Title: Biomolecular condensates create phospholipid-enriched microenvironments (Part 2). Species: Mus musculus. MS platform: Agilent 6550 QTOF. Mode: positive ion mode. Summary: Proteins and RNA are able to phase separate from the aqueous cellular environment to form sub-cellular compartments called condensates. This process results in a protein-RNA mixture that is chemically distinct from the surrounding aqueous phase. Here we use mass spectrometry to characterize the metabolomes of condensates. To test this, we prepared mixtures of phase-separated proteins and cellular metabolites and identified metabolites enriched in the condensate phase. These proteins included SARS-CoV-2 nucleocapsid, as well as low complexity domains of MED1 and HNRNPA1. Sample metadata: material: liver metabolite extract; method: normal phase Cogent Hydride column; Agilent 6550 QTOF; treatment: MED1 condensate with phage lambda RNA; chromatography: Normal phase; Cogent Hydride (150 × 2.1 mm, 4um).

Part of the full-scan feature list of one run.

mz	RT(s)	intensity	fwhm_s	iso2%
714.0	1605	4.4e3	7	-
141.1	1606	5.4e3	7	-
46.1	1608	1.2e4	17	-
975.2	1610	1.0e4	12	-
279.2	1611	9.3e3	12	-
159.1	1612	8.8e3	9	-
121.1	1617	1.1e4	20	-
225.1	1621	1.5e4	22	-
222.1	1622	2.3e4	118	-
968.1	1622	1.7e4	48	-
317.1	1626	1.7e4	59	-
227.2	1629	1.3e4	28	-
269.2	1630	1.4e4	33	-
255.2	1639	1.5e4	41	-
342.2	1640	1.7e4	55	-
420.3	1640	1.5e4	42	-
131.1	1647	1.6e4	41	-
306.1	1651	1.5e4	20	-
317.1	1655	2.6e4	60	-
204.1	1655	1.6e4	18	-
255.2	1656	1.5e4	10	-
239.1	1662	1.7e4	63	-
317.1	1664	2.7e4	9	-
325.2	1673	1.8e4	68	-
190.1	1676	1.9e4	77	-
203.1	1676	1.8e4	83	-
239.1	1679	1.8e4	10	-
310.1	1688	1.8e4	83	-
239.1	1694	1.7e4	10	-
190.1	1707	1.7e4	9	-
638.1	1718	1.8e4	112	-
